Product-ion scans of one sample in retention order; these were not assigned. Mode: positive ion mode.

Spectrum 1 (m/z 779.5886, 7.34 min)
199.1692   1295 | 227.1993   9999 | 228.2039   1487 | 255.2324   1028

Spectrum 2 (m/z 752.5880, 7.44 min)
227.1999   9999 | 228.2021   1091 | 752.5858   1992

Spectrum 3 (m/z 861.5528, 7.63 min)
83.0481   543 | 107.0487   945 | 147.0787   1011 | 149.0593   1814 | 159.0768   727 | 163.1109   9999 | 164.1129   1065 | 205.1218   1027 | 219.1727   2632 | 267.1213   850 | 415.1743   5385 | 416.1791   1172 | 471.2364   5771 | 472.2377   2442 | 527.3027   6147 | 528.2983   2025 | 563.2247   1014 | 581.2365   3608 | 582.2401   1157 | 619.2836   717 | 620.3013   746 | 637.2980   3415 | 638.3021   1311 | 675.3492   1349 | 693.3661   1949 | 694.3663   660 | 731.4171   992 | 732.4226   663

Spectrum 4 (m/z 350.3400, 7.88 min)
81.0660   641 | 86.0964   623 | 101.0595   712 | 110.1055   641 | 137.0574   641 | 138.0884   480 | 140.1010   534 | 197.1313   409 | 209.1364   1121 | 282.3230   836 | 285.2807   854 | 348.3033   427 | 350.3394   9999

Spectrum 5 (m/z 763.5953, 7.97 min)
199.1690   1598 | 227.1997   8671 | 228.2049   1199 | 255.2310   9999 | 256.2340   1806 | 283.2620   1174

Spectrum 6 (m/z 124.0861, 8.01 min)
81.0706   1070 | 102.2475   502 | 124.0854   9999

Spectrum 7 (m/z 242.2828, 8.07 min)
174.0898   1654 | 242.2822   9999

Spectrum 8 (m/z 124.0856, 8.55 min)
83.0610   903 | 124.0856   9999

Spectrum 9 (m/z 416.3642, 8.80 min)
122.0727   375 | 123.0807   320 | 150.0658   1036 | 151.0741   6708 | 152.0798   875 | 177.0899   659 | 191.1047   1313 | 205.1216   461 | 416.3638   9999

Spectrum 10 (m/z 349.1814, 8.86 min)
91.0551   1716 | 113.0584   1503 | 227.1969   515 | 233.1338   1716 | 248.2950   901 | 255.1995   1760 | 303.0901   1116 | 347.1565   1545 | 349.1866   9999

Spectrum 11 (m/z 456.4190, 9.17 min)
93.0585   445 | 95.0785   445 | 118.0986   246 | 133.0908   340 | 136.1225   562 | 149.1283   655 | 169.0866   328 | 188.0330   375 | 203.1470   421 | 242.1889   375 | 256.0043   269 | 295.2037   281 | 299.2279   199 | 319.3280   375 | 411.2857   375 | 413.3639   398 | 416.3665   281 | 438.4089   316 | 453.4167   1030 | 454.1601   316 | 454.3319   258 | 454.4276   1007 | 456.4191   9999

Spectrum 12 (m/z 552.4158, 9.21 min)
133.0977   124 | 218.0958   110 | 223.1325   132 | 234.1302   120 | 261.1469   192 | 262.1579   561 | 263.1546   248 | 264.2676   314 | 265.2704   114 | 274.1670   108 | 289.1819   116 | 316.1686   141 | 342.1755   126 | 398.2483   912 | 399.2557   306 | 408.2345   114 | 412.2827   136 | 422.2439   145 | 424.2645   1337 | 425.2663   277 | 454.4425   114 | 465.2259   114 | 534.5226   178 | 549.4696   500 | 549.5444   147 | 550.4556   490 | 550.6219   176 | 552.4197   9999

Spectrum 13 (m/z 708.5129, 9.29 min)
251.0472   855 | 327.0797   2463 | 383.1405   1653 | 384.1491   423 | 439.2051   4033 | 440.2057   959 | 495.2667   6332 | 496.2705   2448 | 497.2752   439 | 551.3293   2113 | 552.3317   461 | 607.3898   1855 | 608.3954   676 | 663.4558   9999 | 664.4584   3838 | 665.4617   715 | 708.5157   1067

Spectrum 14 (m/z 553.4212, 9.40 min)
83.0847   525 | 149.1062   373 | 246.1248   385 | 247.1314   554 | 266.2818   869 | 268.2626   1399 | 274.1574   694 | 284.2955   3668 | 302.3131   659 | 398.2453   816 | 399.2579   513 | 424.2657   2034 | 425.2678   1370 | 436.3968   420 | 437.3944   490 | 454.4404   910 | 461.3757   548 | 466.3011   472 | 516.5134   595 | 534.5266   6140 | 535.5291   1977 | 536.5328   839 | 537.5505   606 | 550.4637   2262 | 550.6243   2052 | 551.4816   1131 | 551.6348   997 | 553.4194   9999

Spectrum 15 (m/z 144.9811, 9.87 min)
121.9646   9999 | 131.9623   826 | 144.9848   5043

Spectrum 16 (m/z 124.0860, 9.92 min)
123.0881   1971 | 123.9619   4272 | 124.0866   9999 | 124.1788   516

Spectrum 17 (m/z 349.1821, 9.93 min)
151.0968   1825 | 178.1166   657 | 208.1280   1204 | 254.7270   547 | 295.7910   547 | 347.1637   876 | 349.1819   9999

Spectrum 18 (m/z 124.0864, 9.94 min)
76.8816   976 | 124.0863   9999

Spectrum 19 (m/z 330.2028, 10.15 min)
83.0578   1428 | 124.0851   9999 | 148.0837   2639 | 149.0667   575 | 149.0907   714 | 150.1048   516 | 165.1126   3293 | 166.0932   893 | 167.0997   793 | 172.9704   436 | 190.0906   496 | 206.9002   793 | 207.0924   496 | 207.1208   6806 | 208.1269   1805 | 209.9747   635 | 212.1448   417 | 230.1378   1666 | 261.1376   436 | 308.9154   1052 | 309.8044   615 | 326.9113   912

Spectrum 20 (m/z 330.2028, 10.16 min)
90.9755   548 | 107.0596   581 | 124.0872   2673 | 125.0686   615 | 128.9849   598 | 148.0876   748 | 165.1129   2607 | 166.0977   581 | 167.1180   415 | 190.0997   698 | 207.1224   9999 | 208.1286   1080 | 218.8483   565 | 224.9086   548 | 230.1413   1130 | 231.1203   532 | 236.8763   515 | 282.8398   498 | 288.9050   565 | 301.8730   681 | 306.9055   432 | 308.9064   1196 | 324.9135   449 | 330.2012   648

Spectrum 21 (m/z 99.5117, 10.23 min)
77.8960   499 | 78.9983   1114 | 87.0015   1263 | 88.0035   4257 | 88.1076   403 | 92.9465   1496 | 96.0091   1560 | 97.0089   9999 | 98.0068   2695

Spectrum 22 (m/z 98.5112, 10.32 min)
87.0033   9999 | 88.0228   1837 | 89.9494   1295 | 95.0085   2590 | 96.0082   9184 | 96.0477   813

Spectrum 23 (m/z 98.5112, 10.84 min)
74.9487   402 | 86.0066   1935 | 87.0043   5278 | 88.9520   879 | 90.9461   1332 | 96.0090   9999

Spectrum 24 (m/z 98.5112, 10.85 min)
77.0022   1010 | 86.0094   2221 | 87.0039   9594 | 90.9472   959 | 95.0104   4116 | 96.0081   9999

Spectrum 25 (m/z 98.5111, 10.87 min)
86.0048   3469 | 86.9958   674 | 87.0727   843 | 90.9443   554 | 95.9856   1180 | 96.0081   9999

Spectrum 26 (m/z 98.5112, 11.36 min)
86.0067   1374 | 87.0025   6157 | 90.9524   1438 | 95.0097   2156 | 96.0064   9999

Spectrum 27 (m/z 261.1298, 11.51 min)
97.1009   988 | 105.0654   349 | 202.1496   988 | 236.8717   698 | 259.3065   494 | 261.1335   9999

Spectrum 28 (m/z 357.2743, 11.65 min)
79.0548   524 | 81.0657   509 | 97.0639   419 | 99.0436   584 | 135.1138   1467 | 160.0788   404 | 163.1451   839 | 173.1343   614 | 175.1123   554 | 175.1349   434 | 177.1287   913 | 179.1069   494 | 181.1195   434 | 193.1281   494 | 195.1412   1647 | 201.1640   644 | 215.1447   494 | 223.1487   584 | 247.1153   539 | 248.8478   539 | 257.2328   434 | 260.9698   449 | 261.1920   494 | 312.3116   569 | 340.2336   629 | 349.3034   479 | 355.2483   1692 | 357.2758   9999

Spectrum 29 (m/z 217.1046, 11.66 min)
101.0957   1050 | 112.1156   1478 | 146.9772   1089 | 149.1895   856 | 153.9321   1089 | 199.1028   1245 | 217.1033   9999

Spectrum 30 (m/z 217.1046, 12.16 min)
119.0495   1075 | 174.1788   860 | 217.1042   9999

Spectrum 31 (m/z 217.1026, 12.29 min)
80.9522   1598 | 119.0601   942 | 134.0716   1025 | 217.1005   9999

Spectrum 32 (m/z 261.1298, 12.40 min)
189.1361   1296 | 226.8896   518 | 250.9156   704 | 254.8776   1000 | 259.1131   1333 | 261.1264   9999

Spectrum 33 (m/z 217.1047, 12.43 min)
80.9466   830 | 137.1319   1083 | 174.1849   903 | 192.9084   867 | 199.1876   1155 | 217.1062   9999

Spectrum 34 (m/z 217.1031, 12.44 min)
141.2769   1048 | 155.0674   1219 | 217.1044   9999

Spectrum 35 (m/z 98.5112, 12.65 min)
86.0067   538 | 87.0035   5590 | 95.0065   512 | 96.0079   9999 | 97.0107   1299

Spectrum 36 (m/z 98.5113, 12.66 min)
76.9300   526 | 78.0041   545 | 87.0020   7704 | 88.9501   451 | 92.9487   639 | 95.0102   1824 | 96.0081   9999 | 97.0076   1390

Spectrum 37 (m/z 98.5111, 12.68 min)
77.9992   658 | 86.0053   1221 | 87.0031   6913 | 87.0293   416 | 88.0020   443 | 95.0110   523 | 96.0082   9999 | 96.9915   510 | 97.0083   2375

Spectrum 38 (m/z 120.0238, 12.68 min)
78.9326   2433 | 85.0091   7300 | 90.9441   4054 | 94.9383   1892 | 96.9375   4731 | 97.0124   9999 | 113.9610   4731 | 114.9496   7028 | 116.9536   4731 | 116.9725   4597

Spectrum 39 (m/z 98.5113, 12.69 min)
86.0052   1232 | 87.0033   9418 | 87.0996   496 | 94.8792   425 | 95.0086   453 | 95.0176   524 | 95.0326   694 | 96.0093   9999 | 97.0085   2280

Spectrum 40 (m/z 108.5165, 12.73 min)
86.0031   4873 | 88.0020   2605 | 88.0215   2688 | 89.9492   1932 | 95.0107   9999 | 96.0058   5795 | 97.0073   4370 | 99.0076   3361 | 104.0147   3696 | 106.0105   6132 | 107.0115   4118

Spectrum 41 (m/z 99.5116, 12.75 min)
87.0024   6855 | 88.0007   1195 | 88.1084   826 | 89.9616   457 | 96.0074   5043 | 97.0077   9999 | 97.1260   422 | 98.0064   668

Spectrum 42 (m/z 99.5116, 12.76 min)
78.0001   711 | 87.0027   8105 | 88.0023   997 | 90.9447   748 | 96.0086   9999 | 97.0090   7323 | 97.0291   434 | 98.0059   406

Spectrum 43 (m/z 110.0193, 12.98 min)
86.0061   1872 | 87.0038   7685 | 95.0117   734 | 96.0089   9999 | 98.0137   1776 | 99.0142   1255 | 99.9461   1351 | 104.0153   521 | 105.0159   2124 | 106.0159   888

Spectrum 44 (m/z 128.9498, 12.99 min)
89.9696   1278 | 91.9522   2293 | 108.0023   1278 | 111.9630   1428 | 114.9716   5000 | 115.0241   413 | 123.9627   865 | 128.9515   9999

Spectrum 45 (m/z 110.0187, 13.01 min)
86.0064   3593 | 87.0036   9130 | 88.9518   754 | 90.9446   870 | 95.0109   2087 | 96.0076   9999 | 96.9950   464 | 97.0176   2986 | 98.0104   2231 | 99.9462   2058 | 105.0118   1739 | 107.0170   1102

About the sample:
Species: Homo sapiens
Instrument: maXis
Method: maXis QTOF LC-MS
Study: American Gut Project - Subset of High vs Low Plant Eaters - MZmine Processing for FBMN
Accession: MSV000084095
